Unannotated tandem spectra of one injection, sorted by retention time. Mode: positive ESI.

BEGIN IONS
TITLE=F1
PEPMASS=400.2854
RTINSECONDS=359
95.0843 11
109.0660 10
131.0799 8
143.0866 8
155.0873 8
161.0983 23
168.0937 8
170.0705 12
183.1168 14
184.0942 9
185.0978 13
193.1081 15
197.0988 17
197.1332 9
198.1104 9
199.1153 18
223.1080 9
225.1341 11
245.1219 8
253.1229 9
267.2298 10
302.1080 9
315.1230 8
321.1778 9
341.2113 100
342.2110 18
380.2497 10
400.2855 30
END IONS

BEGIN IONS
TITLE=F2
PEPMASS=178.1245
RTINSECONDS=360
76.9271 8
91.0532 23
118.0841 7
119.0493 13
131.0049 11
135.0602 6
135.9667 9
149.0128 31
151.1181 6
162.9926 7
167.0198 4
178.1264 100
END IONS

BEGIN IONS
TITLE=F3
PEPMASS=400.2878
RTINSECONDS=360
107.0888 6
128.0606 5
131.0921 7
133.0669 5
141.1319 5
157.0658 6
157.1028 4
159.0809 9
161.1020 8
165.0740 5
169.1021 9
171.0822 8
183.0868 6
184.0855 5
193.1131 6
195.0833 8
196.0879 4
209.0819 4
211.1140 8
231.0893 4
253.1608 8
255.1068 5
307.1125 5
341.2146 100
342.2146 13
348.2585 4
398.1825 11
400.2843 14
END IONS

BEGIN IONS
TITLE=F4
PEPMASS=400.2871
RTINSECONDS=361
112.0291 7
143.0874 7
161.1017 7
174.1077 7
176.1508 7
179.0918 6
185.0991 15
195.0656 7
197.1298 8
209.1039 7
213.0945 10
218.1058 8
225.1227 9
253.1554 12
256.1487 9
257.1179 9
267.1430 15
268.2090 7
268.7900 12
305.2020 6
315.2371 7
335.1185 7
339.2300 15
341.2138 100
342.2148 14
374.2355 7
393.0144 8
398.2588 8
END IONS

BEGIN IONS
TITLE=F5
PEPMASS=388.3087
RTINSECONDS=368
85.0284 29
130.0883 7
142.9487 5
144.0942 9
149.0184 10
149.1337 7
178.0740 9
191.1839 12
211.1450 6
226.0733 7
233.1427 8
249.1533 5
271.1182 7
272.9404 6
279.1165 6
299.1829 6
304.8033 5
311.2254 14
329.2225 7
331.2240 8
332.9550 6
341.6833 4
343.0329 7
345.2166 6
356.2377 6
358.9517 6
369.1571 9
388.3082 100
END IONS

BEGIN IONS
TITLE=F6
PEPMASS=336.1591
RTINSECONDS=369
124.1100 25
125.1294 10
136.0526 100
138.0513 42
139.0603 9
153.0940 14
164.0629 11
201.1328 10
205.0289 10
205.1229 11
222.1125 15
224.9315 10
229.1235 10
238.0687 16
238.1554 10
242.1409 30
255.1079 24
262.9997 10
265.0717 13
268.9232 15
282.1525 13
299.2006 11
304.1886 12
311.1893 18
317.2146 15
319.2345 9
321.2392 10
334.2018 10
END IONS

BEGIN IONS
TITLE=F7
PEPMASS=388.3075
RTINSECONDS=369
85.0298 26
121.1020 11
138.1288 5
139.1161 10
145.0521 20
149.0191 9
149.1331 5
171.1012 7
176.0491 6
182.9483 6
184.0758 4
219.0888 6
245.1449 8
261.0960 5
264.2408 5
268.0832 5
298.0861 8
311.2420 9
314.2076 5
315.2933 8
317.1994 4
330.1644 8
342.1094 8
345.0477 5
353.2241 5
371.1834 6
372.2606 5
388.3043 100
END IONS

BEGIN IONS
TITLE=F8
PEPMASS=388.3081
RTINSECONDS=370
85.0283 100
113.0993 52
113.1329 50
123.0148 39
126.0339 37
145.0486 74
155.0083 39
187.0796 35
191.1770 27
197.1209 60
205.0843 34
207.1405 31
243.0907 27
271.0380 39
279.0703 32
303.2201 45
314.2054 29
314.9419 45
320.2094 32
323.0479 50
331.2118 24
335.2228 27
337.2146 40
355.1930 31
358.9880 48
361.1895 26
373.2715 26
386.3121 32
END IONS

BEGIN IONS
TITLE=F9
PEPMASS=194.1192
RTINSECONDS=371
83.0215 11
103.0521 11
104.9933 12
131.0041 9
135.0407 12
136.0461 10
139.0667 6
146.9994 9
147.0323 10
156.0417 7
160.9921 6
165.1295 8
167.0186 8
170.9534 12
170.9736 7
177.0122 7
183.0712 14
183.1299 12
188.1291 8
194.1228 100
END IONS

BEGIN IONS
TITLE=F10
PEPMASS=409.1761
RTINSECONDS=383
85.0083 7
109.1038 5
136.9322 5
184.0271 5
195.1027 6
214.9285 6
225.0450 5
226.0857 5
259.1241 5
265.1320 5
273.0660 6
280.9481 7
281.9974 7
282.9042 5
282.9658 6
321.2168 16
337.2108 10
344.6504 7
355.1297 6
355.2147 6
357.2310 7
357.2904 5
361.2027 6
364.1356 6
382.4449 9
391.2179 7
407.2550 9
409.1822 100
END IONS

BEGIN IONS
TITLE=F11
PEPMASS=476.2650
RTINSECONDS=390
119.0868 100
120.0923 29
131.0174 6
135.0797 44
165.0855 5
166.0346 6
201.9562 6
203.0261 7
209.1417 6
226.9288 6
232.9080 7
233.0830 10
242.0478 7
263.1376 6
281.1378 43
300.0762 15
300.1163 6
319.6572 5
323.1868 6
334.0973 6
348.1629 7
369.7405 6
405.2738 6
410.9503 6
415.2111 75
416.2188 19
434.1542 6
476.2683 32
END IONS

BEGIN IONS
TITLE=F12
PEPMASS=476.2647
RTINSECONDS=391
118.0961 10
119.0861 79
128.0372 9
135.0829 36
186.0340 8
210.0198 7
244.2391 10
269.1031 9
281.1416 30
295.1230 8
297.8640 10
300.1150 14
332.1490 8
340.2281 7
343.1087 7
365.6714 9
367.1429 9
382.0227 7
397.1390 7
415.1642 8
415.2125 100
416.2147 44
417.2347 13
432.7715 7
434.1827 7
450.2376 9
474.3775 11
476.2647 75
END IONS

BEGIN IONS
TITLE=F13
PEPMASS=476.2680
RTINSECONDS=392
119.0869 100
119.9969 9
120.0916 24
135.0817 28
140.0708 11
143.1232 11
211.0713 9
212.1225 13
281.1402 15
286.9477 13
287.9884 9
288.9976 14
306.2763 12
309.2139 9
338.4059 13
339.3042 19
359.1970 12
364.9806 10
373.9876 12
378.1531 10
412.0603 12
415.2119 83
416.2166 11
418.9887 12
433.2247 12
450.0526 9
468.3698 9
476.2644 57
END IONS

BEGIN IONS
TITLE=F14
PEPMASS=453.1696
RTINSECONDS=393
118.0733 4
119.0892 8
134.9991 4
172.9536 4
175.1518 4
190.1678 4
195.9676 6
213.1623 4
226.0912 5
250.9805 7
256.9937 7
280.9731 5
285.2429 5
287.0909 3
311.6636 4
313.2655 5
337.2097 5
352.0820 4
355.1989 7
361.1914 3
367.1916 6
380.0227 4
405.2276 6
413.2660 4
415.7121 4
420.9895 3
424.9570 3
453.1692 100
END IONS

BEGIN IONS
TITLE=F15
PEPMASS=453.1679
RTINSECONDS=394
137.0466 10
167.0427 8
174.8761 5
183.0456 5
198.9808 5
214.1232 7
221.0307 5
235.1727 6
240.0628 8
277.2048 7
301.0941 6
313.2726 8
328.3878 6
335.1728 6
337.2098 5
339.1730 7
347.1290 6
348.1316 6
389.1577 7
395.2506 5
404.7288 7
412.0012 5
420.0692 5
423.2001 5
423.9674 5
427.0001 5
439.5065 12
453.1711 100
END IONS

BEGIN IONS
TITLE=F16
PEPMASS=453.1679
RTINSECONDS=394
120.0889 6
126.0308 9
161.0155 4
177.0732 7
222.9818 6
281.2751 7
313.2621 6
327.1753 8
335.0145 8
337.1915 6
357.2571 9
359.0145 7
360.2234 4
370.0302 5
395.2464 4
405.1593 10
413.2678 7
415.2126 5
415.2966 6
416.2583 4
425.9827 6
428.1031 9
429.0213 8
433.2843 5
435.1918 8
439.3161 7
451.2572 7
453.1702 100
END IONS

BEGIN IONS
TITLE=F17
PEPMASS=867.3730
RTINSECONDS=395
86.0950 4
170.8571 3
216.1024 3
216.9402 3
305.1363 3
305.2060 5
314.2827 6
339.9608 3
339.9862 3
378.1712 4
405.2123 3
417.2394 3
437.1895 4
443.2524 3
449.6525 5
453.1230 7
453.1682 100
454.1750 18
455.1705 13
456.1679 5
523.6228 3
566.4502 4
568.3114 3
596.3972 3
646.4949 3
711.6350 4
811.4728 4
END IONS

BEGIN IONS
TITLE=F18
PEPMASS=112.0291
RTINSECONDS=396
90.0133 6
93.0205 17
99.0218 19
100.0124 16
103.0216 9
112.0271 100
END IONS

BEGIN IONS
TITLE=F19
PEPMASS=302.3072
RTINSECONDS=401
83.0825 5
86.0971 4
100.9915 5
111.0444 4
112.9881 4
121.1009 4
140.9992 3
162.9501 4
180.9623 6
181.0247 5
184.0760 3
196.9348 3
228.9740 4
232.9626 4
235.0540 5
235.1674 4
254.0152 3
256.0006 4
258.2840 5
264.9847 9
274.1414 4
279.0823 7
279.1570 9
280.1279 4
281.1581 6
284.2988 3
300.1155 4
302.3080 100
END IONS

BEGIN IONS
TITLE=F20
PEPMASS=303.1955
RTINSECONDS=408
97.0757 4
109.0770 3
131.0913 3
133.0992 3
136.1188 4
142.9985 4
149.0136 3
157.1032 4
163.1502 4
169.0274 4
191.0725 3
220.9408 3
229.1138 4
256.2555 3
258.1363 3
259.1663 5
259.3008 3
267.9029 3
270.1486 7
280.2021 6
283.2700 4
285.1955 7
285.2759 3
286.0990 4
286.1835 6
286.2032 6
301.2051 4
303.1948 100
END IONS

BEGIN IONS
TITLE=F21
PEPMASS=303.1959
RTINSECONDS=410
86.9791 12
95.0842 7
113.0709 15
119.0800 5
149.0071 13
149.0948 9
167.0251 8
174.0601 6
184.0460 14
189.1626 8
221.8859 7
228.0580 12
249.1164 8
252.1155 13
263.2479 12
264.2000 12
270.9681 9
282.2126 9
285.1517 6
285.1825 31
303.1924 100
END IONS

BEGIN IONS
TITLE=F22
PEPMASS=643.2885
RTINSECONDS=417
97.0981 6
123.1160 6
184.0728 7
200.0777 6
202.1721 6
229.0582 7
283.0181 38
311.1867 8
315.2008 7
320.1686 6
325.2067 6
339.1426 8
361.2749 10
371.2229 10
423.0315 7
489.1320 8
495.3219 6
497.7141 6
501.7657 6
504.3036 7
509.2531 7
513.2961 7
516.3083 22
523.3606 6
528.2201 8
600.2535 8
641.6339 8
643.2809 100
END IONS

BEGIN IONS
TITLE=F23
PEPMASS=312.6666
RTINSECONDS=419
83.0853 36
95.0696 13
100.9937 14
111.1149 20
113.0973 18
135.1179 35
136.9329 16
139.0351 43
149.1365 23
167.0463 20
171.1108 18
178.1696 13
192.9587 13
207.1633 14
224.1059 13
228.9787 17
240.1003 20
244.0295 16
247.2057 14
247.2469 31
248.2507 20
255.0004 20
265.2522 43
276.1482 100
278.1468 23
287.1047 14
296.1694 21
312.6624 14
END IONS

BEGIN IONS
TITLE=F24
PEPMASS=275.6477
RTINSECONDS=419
81.0709 79
91.0564 97
104.1070 47
133.0805 61
149.1251 68
157.9712 79
163.1398 95
166.0640 50
167.0259 95
174.0321 68
184.0731 37
193.9543 39
196.9379 39
207.0956 79
214.9368 63
217.1676 100
219.9969 50
231.1485 74
234.0946 50
237.2217 79
240.1027 92
242.8683 29
249.1004 47
254.9488 87
257.0007 47
266.1184 63
268.2289 76
274.0210 89
END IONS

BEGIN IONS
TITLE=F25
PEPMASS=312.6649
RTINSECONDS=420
97.0660 37
97.0972 30
104.1094 82
111.1146 27
130.9929 27
136.9296 59
158.0399 28
167.0255 28
167.0482 99
179.1834 34
184.0753 71
191.1808 60
192.1739 33
197.1522 45
223.0550 43
225.0438 29
240.0370 36
241.1249 35
247.2470 54
258.1344 31
265.2295 35
265.2523 100
267.1386 36
276.1255 40
276.1543 36
287.1488 37
300.0548 39
312.6603 92
END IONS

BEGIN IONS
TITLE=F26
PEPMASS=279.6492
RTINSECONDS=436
95.0853 22
104.1077 100
111.8555 24
118.9200 41
125.0012 62
136.9329 37
149.0138 15
153.9333 17
158.0392 22
162.9435 18
167.0210 17
180.9580 26
181.0286 17
184.0734 74
186.0640 26
190.9673 18
198.9773 18
199.9734 18
212.9639 18
216.9835 48
233.1309 20
234.9834 17
240.0786 20
240.1002 24
241.1077 18
246.9930 25
256.9951 16
271.1368 17
END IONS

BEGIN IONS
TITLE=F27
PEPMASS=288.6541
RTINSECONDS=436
89.0577 23
109.1024 24
112.9913 25
116.0584 20
124.9980 100
131.0087 25
133.0662 20
154.9402 16
155.0889 34
166.0092 36
173.1307 22
181.0301 23
184.0774 51
198.0928 26
211.9811 23
214.9819 34
226.9397 23
229.9837 30
240.1009 52
243.2130 27
247.0958 30
250.1097 23
255.0065 26
256.0051 43
264.0663 20
274.0123 22
280.1573 21
281.1494 30
END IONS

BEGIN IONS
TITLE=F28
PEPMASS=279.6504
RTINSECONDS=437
79.0522 13
81.0703 25
84.0779 11
86.0955 29
95.0817 13
104.1044 27
112.9817 11
125.0027 15
130.9994 11
136.9343 24
154.9443 27
158.0451 33
162.9465 18
166.0495 12
167.0477 21
172.9641 17
184.0755 100
190.9649 18
198.9844 11
210.9753 11
229.9732 14
237.0050 13
240.1013 20
245.2373 17
258.0122 12
261.1744 13
269.7358 16
276.0593 11
END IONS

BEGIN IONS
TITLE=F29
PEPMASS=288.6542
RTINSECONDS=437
82.0734 26
104.1087 46
113.0633 24
118.9225 24
119.0813 29
131.9736 27
135.9210 28
139.0006 21
147.1186 26
162.9460 29
176.9417 22
183.0311 22
184.0773 82
185.0532 20
186.9376 25
211.0531 31
216.0457 20
216.9795 40
229.9903 19
232.0923 30
240.1027 100
249.7684 47
251.1191 39
262.1048 20
279.0622 33
280.1497 24
281.1041 20
283.0207 26
END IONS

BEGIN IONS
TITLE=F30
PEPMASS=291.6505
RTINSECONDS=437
86.0918 66
95.0496 31
97.0661 41
104.1057 69
119.0839 25
124.9985 34
129.9932 30
140.9259 35
149.0141 23
154.9409 61
166.9466 42
180.0245 29
184.0765 100
198.9767 93
199.9771 28
210.9695 52
216.9802 23
231.9875 34
239.1060 43
240.0986 94
246.8972 27
246.9875 39
252.9606 43
253.1290 63
258.0427 25
270.1177 34
273.0052 30
283.1371 33
END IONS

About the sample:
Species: Mus musculus
Acquired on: maXis
Study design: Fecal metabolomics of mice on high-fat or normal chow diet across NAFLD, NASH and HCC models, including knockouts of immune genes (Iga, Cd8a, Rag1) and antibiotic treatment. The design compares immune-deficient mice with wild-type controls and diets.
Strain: C57Bl/6
Antibiotics: none
Genotype: Cd8a knockout
Method: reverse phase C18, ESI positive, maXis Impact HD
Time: 6 months
Extract: ethanol-water (9:1)
Material: feces
Health: obese, CD8KO
Treatment: high-fat diet
Data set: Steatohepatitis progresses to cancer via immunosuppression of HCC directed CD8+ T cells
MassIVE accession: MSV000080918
